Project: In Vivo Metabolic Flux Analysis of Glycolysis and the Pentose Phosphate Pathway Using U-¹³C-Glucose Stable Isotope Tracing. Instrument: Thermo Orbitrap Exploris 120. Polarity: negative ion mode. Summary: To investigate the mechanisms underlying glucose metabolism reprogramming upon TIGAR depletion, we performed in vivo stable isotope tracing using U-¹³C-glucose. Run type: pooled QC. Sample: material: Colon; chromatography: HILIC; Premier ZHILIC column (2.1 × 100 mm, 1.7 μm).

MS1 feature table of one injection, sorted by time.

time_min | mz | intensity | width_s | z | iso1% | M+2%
3.81 | 537.0067 | 6.7e5 | 3 | 1 | 14 | 27
3.81 | 662.0212 | 4.1e5 | 3 | 1 | 14 | 34
3.81 | 1037.0641 | 3.8e5 | 2 | 1 | 26 | 45
3.84 | 749.0797 | 3.3e6 | 3 | 1 | 19 | 32
3.84 | 874.0939 | 2.8e6 | 3 | 1 | 23 | 35
3.84 | 624.0653 | 1.9e6 | 3 | 1 | 16 | 24
3.84 | 999.1085 | 9.9e5 | 3 | 1 | 28 | 42
3.84 | 1005.1633 | 4.8e5 | 3 | 1 | 31 | 41
3.84 | 499.0508 | 3.7e6 | 3 | 1 | 12 | 19
3.84 | 880.1486 | 1.2e6 | 3 | 1 | 26 | 34
3.84 | 755.1343 | 1.0e6 | 3 | 1 | 23 | 27
3.85 | 630.1200 | 1.1e6 | 3 | 1 | 21 | 19
3.85 | 505.1056 | 6.0e5 | 3 | 1 | 16 | 16
3.85 | 886.2033 | 5.5e5 | 2 | 1 | 28 | 29
3.87 | 521.0325 | 6.8e5 | 1 | 1 | 12 | 19
3.87 | 771.0612 | 4.7e5 | 2 | 1 | 23 | 29
3.87 | 396.0182 | 4.2e5 | 1 | - | - | -
3.87 | 777.1159 | 3.3e5 | 1 | 1 | 23 | 23
3.87 | 646.0471 | 3.3e5 | 2 | - | - | -
3.88 | 527.0821 | 1.3e6 | 1 | - | - | -
3.88 | 569.1036 | 1.0e6 | 1 | - | - | -
3.88 | 441.0644 | 4.8e5 | 2 | - | - | -
3.89 | 662.0612 | 5.9e6 | 2 | - | - | -
3.89 | 744.0641 | 5.6e6 | 2 | 1 | 23 | 4
3.89 | 826.0672 | 3.0e6 | 2 | 1 | 27 | -
3.89 | 616.0251 | 2.9e6 | 2 | - | - | -
3.89 | 704.0828 | 2.9e6 | 2 | - | - | -
3.89 | 786.0853 | 2.5e6 | 2 | 1 | 26 | -
3.89 | 622.0800 | 2.4e6 | 2 | 1 | 20 | -
3.89 | 534.0224 | 2.2e6 | 2 | - | - | -
3.89 | 452.0191 | 2.2e6 | 2 | - | - | -
3.89 | 540.0773 | 2.0e6 | 2 | - | - | -
3.89 | 868.0881 | 1.8e6 | 2 | 1 | 26 | -
3.89 | 458.0743 | 1.5e6 | 2 | - | - | -
3.89 | 950.0896 | 1.0e6 | 2 | - | - | -
3.89 | 1032.0949 | 8.1e5 | 2 | - | - | -
3.90 | 780.0311 | 3.0e6 | 2 | 1 | 20 | 10
3.90 | 698.0281 | 3.0e6 | 2 | 1 | 18 | -
3.90 | 908.0698 | 2.0e6 | 2 | 1 | 36 | -
3.90 | 862.0346 | 1.8e6 | 2 | 1 | 23 | -
3.90 | 990.0738 | 1.6e6 | 2 | - | - | -
3.90 | 944.0383 | 1.1e6 | 2 | 1 | 31 | -
3.90 | 1026.0422 | 7.2e5 | 2 | - | - | -
3.90 | 731.0114 | 1.9e6 | 8 | - | - | -
3.90 | 567.0057 | 1.3e6 | 8 | - | - | -
3.90 | 690.9938 | 3.7e5 | 3 | - | - | -
3.90 | 947.0307 | 3.3e5 | 4 | - | - | -
3.91 | 633.0345 | 1.2e8 | 4 | 1 | 19 | 6
3.91 | 715.0374 | 1.1e8 | 4 | 1 | 21 | 6
3.91 | 551.0317 | 1.1e8 | 4 | 1 | 15 | 5
3.91 | 469.0286 | 7.6e7 | 4 | 1 | 14 | 3
3.91 | 797.0404 | 5.4e7 | 4 | 1 | 22 | 7
3.91 | 879.0431 | 3.8e7 | 4 | 1 | 24 | 9
3.91 | 961.0459 | 2.6e7 | 4 | 1 | 30 | 8
3.91 | 1043.0493 | 1.6e7 | 4 | 1 | 28 | 7
3.91 | 537.0163 | 7.9e5 | 4 | - | - | -
3.91 | 619.0188 | 7.9e5 | 5 | - | - | -
3.91 | 1014.0300 | 7.5e5 | 5 | 1 | 28 | -
3.91 | 865.0278 | 4.9e5 | 4 | - | - | -
3.91 | 650.0113 | 4.3e5 | 7 | 1 | 51 | -
3.91 | 455.0129 | 4.3e5 | 6 | - | - | -
3.91 | 1031.0238 | 4.1e5 | 4 | - | - | -
3.91 | 740.0022 | 3.5e5 | 8 | - | - | -
3.91 | 470.0538 | 3.3e5 | 4 | - | - | -
3.92 | 1002.0485 | 2.0e6 | 3 | 2 | 103 | -
3.92 | 920.0455 | 7.1e5 | 3 | 2 | 57 | -
3.92 | 932.0261 | 4.3e5 | 6 | - | - | -
3.92 | 783.0248 | 4.3e5 | 6 | - | - | -
3.92 | 608.9899 | 3.6e5 | 5 | - | - | -
3.92 | 879.9913 | 3.4e5 | 4 | - | - | -
3.92 | 987.0133 | 2.8e5 | 6 | - | - | -
3.92 | 1043.5513 | 1.3e6 | 4 | - | - | -
3.92 | 701.0219 | 7.5e5 | 7 | 1 | 30 | -
3.92 | 1014.5304 | 4.4e5 | 5 | - | - | -
3.92 | 973.5292 | 3.9e5 | 3 | - | - | -
3.93 | 813.0138 | 1.4e6 | 7 | - | - | -
3.93 | 732.0154 | 6.0e5 | 7 | 1 | 42 | -
3.93 | 472.0365 | 3.3e5 | 4 | - | - | -
3.94 | 610.0684 | 2.8e6 | 5 | 1 | 19 | -
3.94 | 692.0716 | 2.7e6 | 5 | - | - | -
3.94 | 528.0655 | 2.4e6 | 6 | 1 | 16 | -
3.94 | 856.0774 | 1.6e6 | 6 | - | - | -
3.94 | 895.0166 | 1.0e6 | 7 | 1 | 32 | -
3.94 | 938.0799 | 9.9e5 | 5 | 1 | 45 | -
3.94 | 973.0276 | 7.7e5 | 4 | - | - | -
3.94 | 1020.0830 | 7.1e5 | 5 | 1 | 48 | -
3.94 | 775.0784 | 6.5e5 | 4 | 1 | 31 | -
3.94 | 961.5472 | 5.5e5 | 4 | - | - | -
3.95 | 903.0044 | 3.0e6 | 7 | 1 | 27 | -
3.95 | 446.0628 | 2.0e6 | 5 | 1 | 16 | -
3.95 | 977.0197 | 7.4e5 | 7 | 1 | 33 | -
3.95 | 526.9869 | 3.4e5 | 6 | - | - | -
3.95 | 656.9960 | 1.5e6 | 8 | 1 | 22 | 6
3.95 | 574.9927 | 7.3e5 | 8 | - | - | -
3.95 | 509.0212 | 4.0e5 | 7 | - | - | -
3.95 | 1026.0066 | 3.2e5 | 3 | - | - | -
3.96 | 985.0077 | 3.0e6 | 6 | 1 | 27 | -
3.96 | 774.0746 | 2.4e6 | 6 | - | - | -
3.96 | 693.0758 | 5.3e5 | 6 | 1 | 49 | -
3.96 | 410.9869 | 4.9e5 | 9 | - | - | -
